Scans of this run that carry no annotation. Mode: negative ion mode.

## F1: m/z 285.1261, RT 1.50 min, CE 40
strong (>30%): 78.9590
medium (5-30%): 153.0152 285.1277

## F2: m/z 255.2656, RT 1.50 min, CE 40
strong (>30%): 255.2330

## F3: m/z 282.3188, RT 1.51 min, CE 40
strong (>30%): 58.0294

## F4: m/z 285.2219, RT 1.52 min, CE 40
strong (>30%): 78.9590
medium (5-30%): 71.3213 229.5895

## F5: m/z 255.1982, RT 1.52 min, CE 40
strong (>30%): 255.2330

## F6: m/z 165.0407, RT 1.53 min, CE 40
strong (>30%): 149.0095
medium (5-30%): 74.9907 79.9573 91.0219 121.0294 165.0412
weak (<5%): 93.0014

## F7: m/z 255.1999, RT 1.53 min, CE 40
strong (>30%): 63.8073 230.8548

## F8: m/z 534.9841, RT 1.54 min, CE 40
strong (>30%): 233.1909 378.6640 392.9766 435.2497 494.8098

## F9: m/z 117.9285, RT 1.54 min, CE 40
strong (>30%): 117.9285
medium (5-30%): 100.9258

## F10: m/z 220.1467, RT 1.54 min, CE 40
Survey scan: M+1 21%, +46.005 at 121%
strong (>30%): 205.1235 220.1468
medium (5-30%): 63.9445 148.0527
weak (<5%): 63.9622 71.0135 148.0847 164.0800 188.1115 190.0959 192.0747

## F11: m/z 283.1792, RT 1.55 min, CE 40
strong (>30%): 277.7694

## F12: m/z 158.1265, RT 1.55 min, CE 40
strong (>30%): 158.1267
weak (<5%): 59.0137 97.0659 115.0762 140.0708

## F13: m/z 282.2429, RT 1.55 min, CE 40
strong (>30%): 58.0296

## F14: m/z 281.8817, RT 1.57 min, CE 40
strong (>30%): 58.0294 229.1154 229.1416 265.2519

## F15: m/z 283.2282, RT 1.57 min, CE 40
strong (>30%): 141.8909 150.8532 262.8926

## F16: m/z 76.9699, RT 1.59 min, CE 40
strong (>30%): 76.9700
weak (<5%): 59.0505 59.9671 59.9850 61.9639

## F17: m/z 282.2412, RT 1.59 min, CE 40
strong (>30%): 51.0546 70.5694 148.6021

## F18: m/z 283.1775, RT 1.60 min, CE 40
strong (>30%): 54.0246 216.0168 229.8345

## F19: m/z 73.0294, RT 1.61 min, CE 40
strong (>30%): 73.0294
weak (<5%): 72.9929

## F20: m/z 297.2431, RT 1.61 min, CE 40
strong (>30%): 183.0120 297.2415
medium (5-30%): 62.9640 78.9590 184.0194 197.0274
weak (<5%): 149.0094 279.2532

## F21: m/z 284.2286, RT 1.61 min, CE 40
strong (>30%): 71.0659 71.0707 226.0685

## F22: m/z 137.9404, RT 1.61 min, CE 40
strong (>30%): 108.0216 111.9374
medium (5-30%): 137.9405
weak (<5%): 91.0187

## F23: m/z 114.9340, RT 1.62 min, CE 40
strong (>30%): 114.9344
medium (5-30%): 71.0500 97.9312
weak (<5%): 97.0293

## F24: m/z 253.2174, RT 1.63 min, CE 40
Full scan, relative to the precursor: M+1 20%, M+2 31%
strong (>30%): 253.2174
weak (<5%): 209.1546

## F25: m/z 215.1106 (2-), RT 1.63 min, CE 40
strong (>30%): 125.0971 187.0975
medium (5-30%): 57.0343 59.0135 93.0449 97.0659 123.0813 129.0667 171.1023
weak (<5%): 111.0811 126.1009 153.1289 169.0871 188.0998 197.0561 197.1181 232.1751

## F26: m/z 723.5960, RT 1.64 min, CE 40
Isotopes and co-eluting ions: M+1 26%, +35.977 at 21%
strong (>30%): 283.2642
medium (5-30%): 78.9590 255.2331 284.2671 723.6020
weak (<5%): 303.2338

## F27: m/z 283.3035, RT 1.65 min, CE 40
strong (>30%): 283.2640

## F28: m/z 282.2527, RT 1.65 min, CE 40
strong (>30%): 58.0294 150.0773 230.7947 264.2678

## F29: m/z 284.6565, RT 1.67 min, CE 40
strong (>30%): 71.0662 71.0700 86.9973 112.9755 169.9023

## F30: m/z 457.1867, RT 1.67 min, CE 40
strong (>30%): 100.9335 115.9206
medium (5-30%): 78.9589 99.9257 116.9286 152.9957 172.9546

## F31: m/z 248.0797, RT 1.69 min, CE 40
strong (>30%): 184.0018 248.0801
medium (5-30%): 79.9571 176.9942

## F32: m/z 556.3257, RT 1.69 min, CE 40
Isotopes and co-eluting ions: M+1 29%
strong (>30%): 78.9589 152.9961 255.2327 409.2343
medium (5-30%): 67.9770 125.0006 180.0200 233.9232 233.9467 331.2634 435.2533 474.3840

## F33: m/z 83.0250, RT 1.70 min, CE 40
strong (>30%): 83.0250
medium (5-30%): 55.0186
weak (<5%): 51.0792

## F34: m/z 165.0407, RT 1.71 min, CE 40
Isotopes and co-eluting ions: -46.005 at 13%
strong (>30%): 149.0094
medium (5-30%): 74.9906 79.9573 121.0294 165.0412
weak (<5%): 91.0222 93.0013

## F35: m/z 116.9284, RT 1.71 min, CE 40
strong (>30%): 101.9239
medium (5-30%): 73.0294 99.9259
weak (<5%): 54.8917

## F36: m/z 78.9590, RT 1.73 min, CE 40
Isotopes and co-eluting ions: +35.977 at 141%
strong (>30%): 78.9590
weak (<5%): 63.9621

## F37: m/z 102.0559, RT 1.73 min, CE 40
strong (>30%): 73.0295 102.0561
medium (5-30%): 50.1840

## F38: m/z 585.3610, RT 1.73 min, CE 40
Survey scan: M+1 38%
strong (>30%): 78.9588 152.9955 283.2636 284.2671 438.2686 464.2881
medium (5-30%): 247.7314 256.2420 336.3846 346.7505 518.9099 554.3907 582.0912

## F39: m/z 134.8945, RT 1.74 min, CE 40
strong (>30%): 134.8947
weak (<5%): 93.0346 99.9257 107.0505 109.9421

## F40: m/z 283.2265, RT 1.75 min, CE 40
strong (>30%): 70.8152 227.5575 227.5849

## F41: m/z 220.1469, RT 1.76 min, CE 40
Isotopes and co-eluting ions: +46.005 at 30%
strong (>30%): 220.1470
medium (5-30%): 148.0532 205.1234
weak (<5%): 55.0441 63.9446 134.0689 148.0860

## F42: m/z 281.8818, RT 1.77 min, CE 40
strong (>30%): 58.0296 162.0786 194.0215

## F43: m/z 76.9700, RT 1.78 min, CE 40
strong (>30%): 76.9700
weak (<5%): 58.9984 59.9671 59.9851

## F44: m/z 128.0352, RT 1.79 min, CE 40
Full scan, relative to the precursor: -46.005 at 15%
strong (>30%): 128.0351
weak (<5%): 67.7894

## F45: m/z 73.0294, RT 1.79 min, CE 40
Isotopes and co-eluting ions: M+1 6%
strong (>30%): 73.0294
weak (<5%): 72.9932

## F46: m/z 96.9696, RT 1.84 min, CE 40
strong (>30%): 78.9590
medium (5-30%): 78.9666 96.9696

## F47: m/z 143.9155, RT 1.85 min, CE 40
strong (>30%): 99.9258
medium (5-30%): 143.9155

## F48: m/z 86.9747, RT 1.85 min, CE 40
strong (>30%): 78.9591

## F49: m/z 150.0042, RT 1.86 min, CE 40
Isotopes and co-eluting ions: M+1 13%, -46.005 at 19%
strong (>30%): 78.9590 150.0040
weak (<5%): 96.9694 136.0169

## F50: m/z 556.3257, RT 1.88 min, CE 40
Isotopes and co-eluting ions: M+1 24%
strong (>30%): 78.9590 152.9952 228.1554 255.2332 304.2680 414.7127
medium (5-30%): 60.8863 130.8512 248.9284

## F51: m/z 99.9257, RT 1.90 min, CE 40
strong (>30%): 99.9257
weak (<5%): 58.0295 66.8840

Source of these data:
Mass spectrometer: Thermo Q Exactive HF-X Orbitrap
Method: data-dependent MS/MS, negative mode
Run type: pooled QC
Run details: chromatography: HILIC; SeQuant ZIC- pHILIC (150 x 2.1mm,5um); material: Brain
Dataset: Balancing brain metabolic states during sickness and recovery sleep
